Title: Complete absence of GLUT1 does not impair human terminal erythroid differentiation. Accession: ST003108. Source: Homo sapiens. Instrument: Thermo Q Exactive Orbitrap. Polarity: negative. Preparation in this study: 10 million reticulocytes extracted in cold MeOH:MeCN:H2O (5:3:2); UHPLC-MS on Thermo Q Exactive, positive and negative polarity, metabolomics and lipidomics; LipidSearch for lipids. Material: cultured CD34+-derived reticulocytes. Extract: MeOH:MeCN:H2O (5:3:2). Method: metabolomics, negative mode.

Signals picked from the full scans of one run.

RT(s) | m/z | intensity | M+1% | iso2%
125 | 841.5013 | 4.9e4 | - | -
125 | 253.1809 | 3.3e4 | - | -
125 | 289.0870 | 3.0e4 | - | -
125 | 335.1395 | 2.6e4 | - | -
125 | 411.2335 | 1.5e4 | - | -
125 | 825.5476 | 1.2e4 | - | -
125 | 863.5622 | 1.2e4 | - | -
125 | 854.5910 | 7.0e3 | - | -
125 | 583.3843 | 5.3e4 | - | -
125 | 231.1745 | 4.9e4 | - | -
125 | 233.1901 | 4.1e4 | - | -
125 | 511.3577 | 3.9e4 | - | -
125 | 607.4758 | 3.8e4 | 52 | -
125 | 118.8982 | 3.5e4 | - | -
125 | 507.1899 | 3.4e4 | - | -
125 | 343.1706 | 3.1e4 | - | -
125 | 152.8852 | 2.9e4 | - | -
125 | 751.5727 | 2.9e4 | - | -
125 | 711.4771 | 2.8e4 | - | -
125 | 120.8952 | 2.7e4 | - | -
125 | 366.2673 | 2.7e4 | - | -
125 | 587.3389 | 2.6e4 | - | -
125 | 291.1598 | 2.5e4 | - | -
125 | 315.1547 | 2.5e4 | - | -
125 | 397.2540 | 2.5e4 | - | -
125 | 342.1756 | 2.4e4 | - | -
125 | 473.2193 | 2.3e4 | - | -
125 | 315.1362 | 2.2e4 | - | -
125 | 661.3624 | 2.2e4 | - | -
125 | 69.4203 | 2.2e4 | - | -
125 | 217.1593 | 2.1e4 | - | -
125 | 362.1583 | 1.8e4 | - | -
125 | 710.4699 | 1.8e4 | 81 | -
125 | 919.7600 | 1.6e4 | - | -
125 | 136.8973 | 1.5e4 | - | -
125 | 359.1836 | 1.5e4 | - | -
125 | 746.5125 | 1.5e4 | - | -
125 | 299.2592 | 1.5e4 | - | -
125 | 678.5519 | 1.0e4 | - | -
125 | 785.5128 | 9.0e3 | - | -
125 | 185.1536 | 7.5e3 | - | -
126 | 714.5074 | 4.8e4 | - | -
126 | 243.1597 | 2.2e4 | - | -
126 | 698.4694 | 1.9e4 | - | -
126 | 311.2227 | 1.8e4 | - | -
126 | 327.2174 | 1.4e4 | - | -
126 | 378.1323 | 8.8e3 | - | -
126 | 527.2526 | 6.8e3 | - | -
126 | 472.2595 | 6.4e3 | - | -
126 | 867.5176 | 5.5e4 | 56 | -
126 | 318.9043 | 2.9e4 | - | -
126 | 361.1419 | 2.4e4 | - | -
126 | 367.1600 | 1.6e4 | - | -
126 | 474.8786 | 1.6e4 | - | -
126 | 257.2114 | 1.8e4 | - | -
127 | 181.1586 | 3.2e4 | - | -
127 | 185.0808 | 7.8e3 | - | -
127 | 173.1171 | 6.4e3 | - | -
127 | 118.0144 | 6.1e3 | - | -
127 | 247.1699 | 3.7e4 | - | -
127 | 289.1807 | 1.5e4 | - | -
127 | 190.0988 | 1.4e4 | - | -
127 | 297.2795 | 8.3e3 | - | -
127 | 309.2068 | 6.7e3 | - | -
127 | 220.1460 | 6.6e3 | - | -
128 | 339.1810 | 3.1e4 | - | -
128 | 793.5024 | 3.0e4 | - | -
128 | 301.0405 | 2.8e4 | - | -
128 | 315.2535 | 2.7e4 | - | -
128 | 379.2155 | 2.7e4 | - | -
128 | 403.2517 | 2.4e4 | - | -
128 | 323.1861 | 2.3e4 | - | -
128 | 373.0446 | 1.9e4 | - | -
128 | 75.9887 | 1.9e4 | - | -
128 | 719.5348 | 1.1e4 | - | -
128 | 150.0080 | 1.0e4 | - | -
128 | 417.2675 | 9.1e3 | - | -
128 | 76.9859 | 7.8e3 | - | -
128 | 531.2477 | 7.5e3 | - | -
128 | 131.0698 | 7.2e3 | - | -
128 | 155.0700 | 5.4e3 | - | -
128 | 257.1754 | 5.2e4 | - | -
128 | 568.3613 | 2.9e4 | 38 | -
128 | 279.1598 | 1.5e4 | - | -
128 | 524.2776 | 1.5e4 | - | -
128 | 237.1491 | 7.0e3 | - | -
128 | 548.2376 | 6.5e3 | - | -
128 | 371.2255 | 6.1e3 | - | -
128 | 68.9940 | 6.0e3 | - | -
128 | 341.2327 | 4.0e3 | - | -
128 | 417.3033 | 5.6e3 | - | -
129 | 89.0228 | 4.9e4 | - | -
129 | 769.5018 | 1.8e4 | - | -
129 | 684.9568 | 6.4e3 | - | -
129 | 807.5867 | 5.9e3 | - | -
129 | 167.0189 | 6.0e4 | - | -
129 | 501.4340 | 4.1e4 | - | -
129 | 393.2645 | 2.8e4 | - | -
129 | 499.0715 | 2.7e4 | 24 | -
129 | 225.0070 | 2.1e4 | - | -
